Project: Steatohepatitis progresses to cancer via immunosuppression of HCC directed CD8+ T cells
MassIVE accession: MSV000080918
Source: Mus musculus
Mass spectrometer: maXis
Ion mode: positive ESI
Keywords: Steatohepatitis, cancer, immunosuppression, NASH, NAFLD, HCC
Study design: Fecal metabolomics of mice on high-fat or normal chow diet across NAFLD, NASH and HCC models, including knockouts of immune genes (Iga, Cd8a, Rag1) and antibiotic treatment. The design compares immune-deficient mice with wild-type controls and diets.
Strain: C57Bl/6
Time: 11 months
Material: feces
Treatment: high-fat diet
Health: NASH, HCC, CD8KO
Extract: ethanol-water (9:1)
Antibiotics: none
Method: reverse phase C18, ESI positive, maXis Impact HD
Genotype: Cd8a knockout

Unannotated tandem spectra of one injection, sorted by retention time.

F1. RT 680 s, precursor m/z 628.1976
223.0648 69
225.0464 17
281.0527 21
285.0142 28
297.0823 16
299.0644 34
300.0654 11
355.0696 42
356.0690 23
371.1026 100
372.1023 38
373.0981 16
445.1169 26
625.4725 18

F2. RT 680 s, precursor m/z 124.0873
123.0532 5
123.0927 23
123.1139 3
124.0398 82
124.0870 100
124.1123 3

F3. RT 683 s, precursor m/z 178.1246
119.0488 21
121.0674 5
153.9284 6
159.0858 7
178.1222 100

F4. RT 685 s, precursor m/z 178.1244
119.0530 6
178.1221 100

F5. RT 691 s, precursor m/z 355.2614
106.0641 10
119.0869 12
136.1252 12
193.1262 9
225.0150 12
225.1606 9
255.1344 9
298.1334 9
312.3276 9
314.3014 10
336.2373 12
353.2345 10
353.3071 11
355.2586 100

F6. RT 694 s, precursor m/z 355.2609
109.1037 10
137.0558 9
189.0132 10
213.1662 10
237.2087 8
256.1227 8
272.9712 9
275.1208 9
311.2074 10
323.3205 8
346.8818 8
353.2624 16
353.2952 9
355.2597 100

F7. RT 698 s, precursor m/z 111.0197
78.9967 16
87.9996 16
88.9998 36
97.0102 100
98.0041 19
99.0071 15
101.0118 34
106.0137 62
108.0169 23
109.0191 36

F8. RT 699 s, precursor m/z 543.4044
234.0919 4
251.2018 3
265.2707 3
317.2064 3
318.2151 4
525.4791 3
527.4094 6
529.4370 3
530.3621 3
538.5228 3
540.4073 4
541.3896 31
541.4658 6
543.4041 100

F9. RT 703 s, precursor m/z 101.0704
79.1710 11
101.0684 100

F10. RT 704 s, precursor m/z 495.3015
149.1314 4
184.0735 5
279.2504 5
308.2625 4
343.2730 5
369.3535 8
420.3319 4
471.9057 4
477.3915 7
482.4168 6
493.3146 5
493.3528 8
493.4038 5
495.3029 100

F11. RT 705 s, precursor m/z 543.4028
147.1143 5
167.0839 6
177.0921 6
190.1411 5
219.1021 9
265.2562 6
279.2329 6
290.1877 11
291.1963 6
313.9712 5
540.3898 8
541.3887 100
541.4557 6
543.4023 96

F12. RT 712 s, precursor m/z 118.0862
107.9925 15
118.0862 100

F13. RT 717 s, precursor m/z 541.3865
150.1349 4
180.0843 4
191.1031 11
192.0974 5
207.1321 5
217.1560 4
262.1573 4
274.1880 5
317.2046 5
347.2687 5
503.4137 7
521.4104 6
538.3976 14
541.3883 100

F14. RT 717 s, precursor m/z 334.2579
106.0650 100
107.0669 16
179.1906 7
207.1917 7
227.0423 8
247.2274 7
253.2104 7
255.2155 7
282.1497 7
289.2560 9
317.2887 11
332.2872 7
332.3348 22
334.2615 15

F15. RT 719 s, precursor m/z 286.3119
108.0952 54
159.9697 41
167.0628 73
203.0171 61
233.9044 49
234.1235 49
243.8804 41
261.8887 100
263.8967 44
284.2878 71
284.3388 51

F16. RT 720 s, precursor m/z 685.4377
99.0800 6
137.1119 5
184.0735 36
215.1510 5
238.1654 5
275.1610 4
279.2321 4
353.2549 5
458.0970 4
682.5128 7
682.5618 4
683.3903 5
683.4968 26
685.4301 100

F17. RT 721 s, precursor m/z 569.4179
110.0688 3
119.0894 4
143.0923 5
191.1041 10
193.0818 5
264.2758 7
265.2945 3
293.2362 4
542.4881 5
548.5414 8
549.4722 5
549.5306 5
567.4008 46
569.4185 100

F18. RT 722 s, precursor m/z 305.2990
91.0524 3
93.0684 3
95.0812 7
110.0808 3
123.1158 3
135.1214 3
136.9898 5
144.1024 5
150.1359 3
212.2347 3
219.1784 4
250.2496 4
261.2268 3
305.2964 100

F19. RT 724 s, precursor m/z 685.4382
99.0783 5
119.0898 5
166.1295 4
175.1373 5
184.0733 24
247.2364 5
338.2932 4
347.2408 4
364.2610 6
665.4633 4
682.4535 5
682.5451 8
683.5155 25
685.4332 100

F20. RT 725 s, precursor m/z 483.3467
147.0468 3
147.1219 3
173.0998 3
217.0536 8
223.1328 3
230.2014 3
307.2269 3
437.3372 5
464.4122 4
468.3228 9
469.3276 7
481.3706 4
481.5179 4
483.3441 100

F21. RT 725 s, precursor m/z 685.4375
79.0670 4
81.0693 5
99.0805 5
117.0894 6
175.1328 4
184.0735 22
195.1529 4
211.0642 4
291.2204 4
331.2644 5
682.5078 4
683.4897 17
683.5353 33
685.4364 100

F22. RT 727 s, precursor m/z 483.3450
85.1023 5
86.0955 7
119.0845 5
200.9959 5
223.1746 6
227.1482 5
313.2786 7
341.3077 5
437.3383 8
438.3447 6
446.3349 5
463.4048 6
468.3091 6
483.3462 100

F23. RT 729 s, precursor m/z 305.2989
85.1018 11
89.0612 11
95.0857 10
121.0847 8
133.0971 9
135.1199 8
151.1507 12
212.2391 8
235.1672 10
267.1106 9
290.0953 8
290.2798 9
291.2745 8
305.2981 100

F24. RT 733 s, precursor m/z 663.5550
81.0688 54
119.0849 53
185.1519 44
319.2590 93
347.3061 38
383.1426 71
439.2033 71
495.2680 100
607.3931 41
627.5298 55
628.5328 42
661.4931 43
661.5351 49
663.5491 63

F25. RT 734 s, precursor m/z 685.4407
184.0733 27
209.1596 6
249.1870 10
250.2539 17
263.1564 6
321.2462 7
355.0620 7
371.1108 6
575.4650 7
639.4926 9
667.4991 10
682.5249 13
683.5176 15
685.4382 100

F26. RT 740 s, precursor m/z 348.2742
106.0655 100
107.0667 16
163.1228 9
167.0028 7
204.1927 7
234.2309 7
255.0201 8
284.1660 9
308.1999 7
316.1824 7
317.2047 7
328.3196 7
331.3050 6
337.2222 7

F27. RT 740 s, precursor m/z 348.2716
106.0648 100
107.0651 14
123.1215 16
127.0758 12
132.9926 10
138.1252 11
191.0068 11
218.9144 11
305.2707 10
321.7952 13
326.2061 9
331.1770 9
346.3269 14
348.2672 17

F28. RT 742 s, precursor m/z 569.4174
191.1065 9
219.1775 3
262.1666 5
264.2740 13
282.2783 3
283.2827 4
285.2298 2
291.1169 3
339.2667 2
548.5480 4
549.5517 4
550.4478 2
567.3990 7
569.4164 100

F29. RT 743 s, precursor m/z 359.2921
106.0645 5
111.0867 8
125.0982 5
165.0658 7
183.1997 10
205.0169 5
206.0349 6
231.1196 7
240.9601 5
257.1665 5
315.1833 7
339.2927 5
357.2616 7
359.2920 100

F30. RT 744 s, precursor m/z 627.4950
115.0867 35
322.2738 5
346.2494 6
365.3160 13
366.3216 8
383.3276 6
607.4759 6
607.5148 7
609.4791 16
624.4694 26
625.3893 8
625.4792 100
625.5507 54
627.4947 66

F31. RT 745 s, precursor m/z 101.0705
100.0739 10
101.0689 100

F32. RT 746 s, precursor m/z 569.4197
123.0570 2
151.0789 2
205.1173 2
217.1949 2
264.2660 4
290.1835 2
291.1917 3
292.2037 2
318.2218 3
545.9801 2
548.5306 3
567.4265 5
567.4847 2
569.4185 100

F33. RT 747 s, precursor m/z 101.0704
90.5284 5
101.0710 100

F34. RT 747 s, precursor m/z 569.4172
96.0891 2
191.1064 6
192.1099 3
219.1025 2
261.1433 2
262.1543 3
265.2708 3
290.1855 6
302.2192 2
310.3114 2
349.2717 2
567.4122 7
567.4604 3
569.4175 100

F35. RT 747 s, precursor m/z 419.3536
153.0556 81
154.0611 11
419.3476 100

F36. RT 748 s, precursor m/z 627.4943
383.3227 4
609.4810 6
624.4746 12
625.4788 100
625.5492 19
627.4943 94

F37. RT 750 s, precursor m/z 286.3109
85.1003 79
169.0529 76
230.8646 58
233.9012 52
238.8846 61
240.2060 39
244.8875 100
261.9026 42
281.8996 70
284.2987 76

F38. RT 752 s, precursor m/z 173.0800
130.0606 20
173.0794 100

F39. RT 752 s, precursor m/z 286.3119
85.1007 6
116.9695 4
119.0898 7
124.0851 5
146.1021 4
166.0982 4
220.8803 4
232.8785 5
233.8937 4
257.2565 5
269.0664 7
274.9131 4
279.9077 4
286.3090 100

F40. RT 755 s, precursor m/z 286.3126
198.0229 6
200.1681 9
214.1198 7
233.9017 5
235.9056 15
243.8651 8
245.9332 7
265.8880 9
281.9045 9
284.0223 9
284.3373 13
286.3126 100

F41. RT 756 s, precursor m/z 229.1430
111.0813 5
126.0543 10
131.0606 8
145.9567 6
147.9528 7
149.0718 11
155.9758 8
160.1367 8
183.1043 11
186.9963 7
190.0972 7
211.1732 6
214.1158 6
229.1417 100

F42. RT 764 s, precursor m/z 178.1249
119.0507 20
136.1151 8
137.0691 6
159.0840 9
178.1230 100

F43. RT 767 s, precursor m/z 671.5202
101.0693 4
118.0876 3
126.0699 3
151.0747 3
151.1158 5
207.1331 3
263.1598 8
279.0737 3
391.2963 3
668.4941 18
668.5552 5
669.5069 48
669.9718 13
671.5221 100

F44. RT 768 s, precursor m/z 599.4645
139.1120 5
307.2615 4
318.2108 5
346.2513 6
417.3658 10
489.3969 5
585.4839 16
596.5104 19
597.4505 100
597.5121 12
599.4643 90

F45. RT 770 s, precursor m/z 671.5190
124.0414 3
209.1417 4
263.1640 6
348.2602 2
362.2563 2
364.2595 7
552.4391 3
636.5067 2
667.5033 2
668.5095 5
669.3994 4
669.5055 43
669.9745 11
671.5215 100

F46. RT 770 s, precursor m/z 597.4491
134.0959 4
137.1037 4
191.1081 9
237.2214 4
259.1579 4
291.1938 6
312.8811 5
420.7319 4
577.4808 5
594.4952 17
595.3778 6
595.4322 22
595.5073 78
597.4536 100

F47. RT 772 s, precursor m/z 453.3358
79.0531 2
137.0405 3
185.8093 3
186.9280 3
187.0364 54
188.0419 12
189.0403 3
205.0490 4
220.0952 3
228.0492 3
389.1993 2
451.2374 3
453.3336 100

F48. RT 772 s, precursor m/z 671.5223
133.1022 4
194.1247 3
219.1411 3
229.0534 3
263.1666 4
264.1679 3
345.2409 3
364.2563 3
620.3848 3
667.4954 3
668.4847 5
669.5026 48
669.9714 10
671.5208 100

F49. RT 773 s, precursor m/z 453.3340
187.0368 79
188.0394 6
453.3336 100

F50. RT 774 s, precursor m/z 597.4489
121.1038 4
149.1351 5
190.1284 4
191.1042 10
209.1138 5
290.1880 6
297.2569 4
512.2914 6
593.3902 4
594.5017 8
594.5560 4
595.4448 6
595.5046 79
597.4474 100

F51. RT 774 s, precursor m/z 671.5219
205.2065 3
207.1359 3
263.1613 8
275.1609 4
347.2599 4
364.2554 4
438.2562 3
448.2303 3
577.4619 3
655.5352 3
668.4929 6
669.5072 34
669.9651 7
671.5200 100

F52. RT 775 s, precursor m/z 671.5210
132.0995 3
159.1029 2
197.1311 2
263.1648 5
364.2613 4
371.2760 3
559.5101 3
576.5555 2
601.4338 2
668.4877 4
669.4148 6
669.5020 36
669.9683 6
671.5228 100

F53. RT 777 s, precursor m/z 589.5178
95.0847 10
107.0846 9
109.1032 5
159.1194 6
263.2413 6
311.2332 6
541.4553 6
569.4907 11
571.5017 10
572.5103 7
573.5277 14
586.4895 14
587.5072 66
589.5148 100

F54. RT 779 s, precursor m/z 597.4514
193.1207 3
266.2862 4
286.2620 3
290.1876 6
301.2671 3
302.0666 2
323.3060 3
558.4768 3
561.4952 3
576.5236 3
594.5112 8
595.4328 9
595.5056 45
597.4483 100

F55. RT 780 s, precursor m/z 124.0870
107.0627 1
124.0869 100

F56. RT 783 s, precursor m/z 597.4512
95.0848 3
121.1051 3
137.1356 4
149.1033 4
191.1160 4
205.1193 4
530.4344 4
530.5212 3
580.5307 4
593.0821 4
594.5027 11
595.4419 11
595.5046 41
597.4475 100

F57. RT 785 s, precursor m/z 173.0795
100.1083 9
117.0447 5
130.0577 7
173.0781 100

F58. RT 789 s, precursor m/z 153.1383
83.0594 6
153.1400 100

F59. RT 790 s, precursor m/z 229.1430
121.0834 7
145.9570 8
162.0552 10
163.9663 6
190.0941 7
211.1291 12
229.1440 100

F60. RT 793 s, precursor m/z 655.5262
106.0515 13
145.0586 19
251.2347 13
280.2607 10
308.2605 34
309.2603 13
395.2914 15
413.2960 19
637.5137 19
638.5071 18
652.5004 26
653.4476 11
653.5118 100
655.5215 83
